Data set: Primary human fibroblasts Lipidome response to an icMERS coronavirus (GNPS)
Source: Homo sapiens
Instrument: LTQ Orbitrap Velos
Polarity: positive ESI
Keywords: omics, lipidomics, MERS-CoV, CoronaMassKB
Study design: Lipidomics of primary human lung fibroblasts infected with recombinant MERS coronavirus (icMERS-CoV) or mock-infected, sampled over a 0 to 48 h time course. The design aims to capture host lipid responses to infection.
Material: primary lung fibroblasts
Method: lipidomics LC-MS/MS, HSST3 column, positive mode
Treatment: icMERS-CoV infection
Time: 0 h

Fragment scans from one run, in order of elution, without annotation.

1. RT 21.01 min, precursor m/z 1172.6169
strong (>30%): 389.779 474.778 501.696 539.063 653.704 688.517 785.579 792.689 814.731 817.073 860.004 870.676 929.600 954.837 957.240 969.790 1009.733 1013.865 1023.069 1036.451 1085.053 1085.905 1086.965 1087.579 1097.192 1114.916 1140.764 1154.566 1155.973
medium (5-30%): 235.760 516.062 566.804 595.895 715.643 889.685 921.200

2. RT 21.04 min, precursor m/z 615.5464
strong (>30%): 476.527 503.546
medium (5-30%): 460.548 475.494 502.529 504.531 598.517
weak (<5%): 358.135 364.354 415.424 416.380 477.501 597.551 607.102

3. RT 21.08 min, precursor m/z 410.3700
strong (>30%): 352.383 392.398
medium (5-30%): 280.242 369.245 374.220 375.340 393.320
weak (<5%): 164.185 228.245 240.219 278.275 279.213 281.287 293.249 308.255 309.263 322.284 323.251 333.207 336.303 347.234 349.358 353.439 364.433 366.400 377.060 378.309 380.410 382.472 394.275

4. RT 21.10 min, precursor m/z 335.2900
strong (>30%): 317.266
medium (5-30%): 109.063 123.026 137.082 165.096 179.178 193.145 209.115 235.142 251.281 265.207 279.264 289.298 299.262 318.213
weak (<5%): 95.089 97.040 149.107 177.159 181.122 189.169 191.187 195.173 205.198 207.129 215.114 217.174 221.171 223.158 233.139 237.249 247.107 261.316 275.185 291.278 293.251

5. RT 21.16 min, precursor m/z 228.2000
strong (>30%): 193.164 211.162
medium (5-30%): 175.171 210.193
weak (<5%): 109.131 151.189 192.234

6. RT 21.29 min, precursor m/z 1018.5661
strong (>30%): 549.448 777.541 833.625 933.576 1000.717 1001.829
medium (5-30%): 241.172 265.269 436.771 457.373 460.520 474.200 488.311 493.319 654.562 671.789 677.372 690.780 704.598 727.931 857.660 891.703 913.280 931.582 934.612 942.695 946.289 955.423 960.641 964.298 968.485 974.655 975.463 982.554 983.841 984.859

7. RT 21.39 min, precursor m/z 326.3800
strong (>30%): 298.310 326.377
weak (<5%): 284.294

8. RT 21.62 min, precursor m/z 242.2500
strong (>30%): 224.236 225.248
medium (5-30%): 111.922 172.201 181.105 182.184 184.235 196.213 200.162 206.258 207.264 222.120
weak (<5%): 101.078 125.152 147.068 150.119 153.869 154.986 158.033 162.148 169.147 173.192 186.182 201.194 225.867

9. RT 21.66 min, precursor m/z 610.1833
strong (>30%): 355.069
medium (5-30%): 149.044 167.055 221.083 239.094 281.050 285.009 299.061 344.975 400.983 415.035 418.994
weak (<5%): 225.042 266.998 489.055

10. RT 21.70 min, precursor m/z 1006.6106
strong (>30%): 229.112 271.158 385.126 457.276 571.439 957.731 970.618
medium (5-30%): 271.815 343.288 496.878 499.456 527.480 573.526 613.267 615.548 685.517 687.375 695.008 799.688 801.720 841.618 843.557 849.662 888.736 915.528 921.568 932.686 956.982 968.706 969.563 971.544 975.499 989.131 989.914 998.550
weak (<5%): 501.300

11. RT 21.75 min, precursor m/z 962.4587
strong (>30%): 135.080 227.083
medium (5-30%): 107.049 173.095 191.106 325.179 419.218 457.230 511.224 609.315 877.418
weak (<5%): 122.075 130.947 161.096 247.095 267.136 286.780 359.140 460.058 467.415 475.241 561.950 588.451 664.843 664.947 708.974 740.141 901.794 930.298

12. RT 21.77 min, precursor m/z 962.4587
strong (>30%): 795.580 927.703 945.648
medium (5-30%): 227.120 325.183 419.339 475.359 569.438 609.529 641.463 654.554 661.464 741.510 759.545 833.509 851.876 874.720 876.893 877.652 886.805 894.029 899.660 904.617 915.658 927.071 931.105 943.903 944.744
weak (<5%): 327.289 359.184 511.523 542.308 567.445 611.453 809.365 878.651

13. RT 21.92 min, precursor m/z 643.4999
strong (>30%): 531.465
medium (5-30%): 378.362 445.353 557.513
weak (<5%): 309.294 377.353 475.410 489.480 501.409 613.654 625.523 626.591 634.851

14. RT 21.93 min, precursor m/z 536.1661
strong (>30%): 149.044 281.050 299.061 415.035
medium (5-30%): 167.055 221.084 223.063 239.094 341.017 344.975 359.028
weak (<5%): 147.065 184.073 225.042 326.964 355.069 503.107

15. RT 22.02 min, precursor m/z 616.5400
strong (>30%): 503.522 504.481
medium (5-30%): 461.524 475.468 476.462 477.488 502.509 598.614
weak (<5%): 140.169 460.505 462.449 543.528 599.519 600.593

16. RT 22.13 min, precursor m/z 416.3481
strong (>30%): 398.330 399.370
medium (5-30%): 177.135 210.249 283.344 315.356 321.227 328.161 329.095 339.378 342.376 353.387 356.310 358.310 360.295 361.327 363.309 371.338 372.367 375.374 381.372 388.399
weak (<5%): 181.227 229.076 290.141 294.270 307.322 311.210 314.387 331.125 335.165 359.297 365.289 373.328 374.367 379.863

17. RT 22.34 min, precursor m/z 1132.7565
strong (>30%): 171.137 227.199 309.277
medium (5-30%): 133.085
weak (<5%): 111.043 155.038 171.088 199.168 303.698 391.948 778.170 809.467 913.177 992.353 1001.326 1068.156

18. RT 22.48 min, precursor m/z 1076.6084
strong (>30%): 283.300 991.729 1058.699
medium (5-30%): 399.298 437.376 459.451 504.445 515.418 519.303 579.698 593.565 599.550 671.636 715.477 763.639 791.629 818.554 837.577 843.595 846.396 856.354 877.565 956.731 971.512 974.411 976.497 988.246 990.860 993.505 1001.618 1008.027 1013.890 1016.124 1019.115 1042.929 1059.751

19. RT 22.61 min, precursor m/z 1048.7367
strong (>30%): 309.286 1031.844
medium (5-30%): 335.317 353.303 441.298 723.620 1031.221
weak (<5%): 397.307 485.469 529.506 987.907

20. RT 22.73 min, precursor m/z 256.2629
strong (>30%): 238.188 239.136
medium (5-30%): 186.207 196.191 198.138 199.152 209.971 220.244 221.270
weak (<5%): 115.097 137.098 140.126 151.921 154.073 157.143 185.225 197.108 200.211 202.228 203.180 210.988 228.199 237.218

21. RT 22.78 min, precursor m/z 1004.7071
strong (>30%): 309.277 987.845
medium (5-30%): 353.310 441.360 987.225
weak (<5%): 335.364 397.255 485.371 573.361 679.525 899.842 943.926 988.562

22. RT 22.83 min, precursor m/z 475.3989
strong (>30%): 363.332
medium (5-30%): 321.327 363.976 403.418 460.466
weak (<5%): 209.159 419.309 457.423

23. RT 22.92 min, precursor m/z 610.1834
strong (>30%): 285.009 292.201 355.069
medium (5-30%): 149.045 167.055 221.084 239.094 281.051 299.061 344.976 376.259 400.984 415.036 418.994
weak (<5%): 225.043 266.999 291.193 526.362

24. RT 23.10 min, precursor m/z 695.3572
strong (>30%): 621.548 635.518 637.652 676.987 677.709 678.747 687.201
medium (5-30%): 239.287 309.987 311.335 333.363 335.332 381.272 403.340 433.454 508.224 510.539 557.165 559.387 575.721 589.811 593.670 599.481 608.343 618.575 622.456 623.531 624.534 629.428 639.523 645.634 650.540 658.507 659.441 665.627 672.075

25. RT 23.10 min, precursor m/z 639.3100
strong (>30%): 583.247
medium (5-30%): 394.088 395.091 526.182 527.184 582.244 639.311
weak (<5%): 337.023 338.026 339.027 393.085 471.123

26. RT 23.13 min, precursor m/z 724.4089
strong (>30%): 706.605 707.544
medium (5-30%): 625.650 626.806 637.505 638.396 661.379 663.429 664.490 665.488 671.696 674.609 675.598 688.737 689.659 690.727 692.297 694.565 705.613 712.900 715.245 715.962
weak (<5%): 283.250 311.226 407.457 479.281 495.373 521.621 594.533 599.619 630.676 634.633 636.398 666.573 676.362 714.486

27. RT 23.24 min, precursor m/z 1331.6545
strong (>30%): 1013.732 1076.065 1265.975 1313.866
medium (5-30%): 327.330 336.862 414.815 507.409 602.964 642.825 694.689 695.512 721.780 761.609 864.538 1001.811 1065.999 1071.713 1092.707 1101.995 1125.612 1131.415 1175.324 1201.734 1221.991 1227.671 1235.154 1252.191 1257.856 1260.742 1268.753 1271.308 1275.679 1287.808 1296.159 1310.177

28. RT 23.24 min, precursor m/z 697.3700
strong (>30%): 581.241
medium (5-30%): 393.087 525.179 582.244 637.303 659.288
weak (<5%): 102.128 184.074 203.136 328.761 376.257 469.103 557.305 638.320 660.298 663.048

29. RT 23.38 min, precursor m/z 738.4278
strong (>30%): 283.352 637.429 720.477 721.652
medium (5-30%): 201.215 284.326 343.023 388.381 474.500 545.386 579.874 591.899 607.927 622.626 625.578 632.514 638.435 640.546 653.892 659.497 662.666 664.291 665.659 675.701 678.506 679.742 680.869 681.612 682.365 684.213 689.456 693.584 696.585 702.550 706.548 708.449

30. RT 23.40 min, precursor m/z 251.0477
strong (>30%): 233.190
medium (5-30%): 123.112 137.109 151.179 175.101 177.155 193.177 205.130 209.203 215.208 234.262
weak (<5%): 109.121 113.094 119.102 133.129 149.144 153.168 163.188 167.169 173.137 181.160 187.206 207.136 223.205

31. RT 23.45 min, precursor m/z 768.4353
strong (>30%): 627.656 705.673 708.693 709.655 750.608 751.640
medium (5-30%): 381.261 388.299 485.354 579.647 612.872 620.673 637.496 649.523 650.557 659.549 660.530 661.470 662.706 670.670 676.339 683.515 692.623 693.645 694.592 695.540 710.857 718.954 727.537 733.041 733.675 736.629 748.392 753.232 760.041 760.651

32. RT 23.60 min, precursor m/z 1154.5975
strong (>30%): 1043.727 1119.876 1137.771
medium (5-30%): 309.246 381.219 393.332 457.426 468.436 517.397 518.105 538.516 600.741 703.530 719.676 741.830 746.870 759.398 775.342 793.762 856.705 884.686 898.859 942.940 968.705 985.846 987.686 1003.627 1025.840 1064.648 1068.163 1083.291 1087.302 1096.959 1112.203 1125.142 1136.753

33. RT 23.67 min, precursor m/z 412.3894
strong (>30%): 376.402 394.397 395.314
medium (5-30%): 221.125 227.171 239.101 273.031 283.227 313.276 352.257 353.228 354.397 355.424 356.410 366.388 367.355 377.299 380.385 381.389
weak (<5%): 141.034 180.198 222.147 225.178 267.331 271.717 278.328 281.202 301.263 310.305 324.394 334.249 336.202 349.297 351.340 382.292 383.285

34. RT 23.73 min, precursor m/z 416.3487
strong (>30%): 297.286 398.365 399.305
medium (5-30%): 283.255 298.370 357.309 358.400 381.319 385.432 397.392
weak (<5%): 205.204 232.238 267.308 271.320 274.158 287.271 289.214 314.077 328.157 332.338 339.244 353.375 354.365 360.273 361.083 371.413 400.181

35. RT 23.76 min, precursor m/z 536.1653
strong (>30%): 149.044 281.050 299.061 344.975
medium (5-30%): 167.055 221.083 223.063 225.042 239.094 326.964 341.017 359.027 415.035
weak (<5%): 147.065 283.029 355.069

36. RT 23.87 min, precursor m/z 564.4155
strong (>30%): 480.441 508.472
medium (5-30%): 481.428 509.559 546.517 547.420
weak (<5%): 424.389 462.502

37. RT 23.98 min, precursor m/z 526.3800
strong (>30%): 508.463
medium (5-30%): 184.077 185.102 470.238 507.532 509.283
weak (<5%): 186.143 327.313 506.482

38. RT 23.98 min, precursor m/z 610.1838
strong (>30%): 355.069
medium (5-30%): 149.044 167.055 221.084 239.094 281.051 285.009 299.061 400.984 415.036 418.994
weak (<5%): 225.042 266.998 292.201 344.975 376.259 489.053

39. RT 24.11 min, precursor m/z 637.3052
strong (>30%): 525.179 581.240
medium (5-30%): 337.023 393.085 637.303
weak (<5%): 469.116

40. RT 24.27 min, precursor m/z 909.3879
strong (>30%): 375.160 376.167 909.386
medium (5-30%): 360.136 391.191 404.186
weak (<5%): 334.133 358.133 389.162 390.174 605.219 635.264 894.362
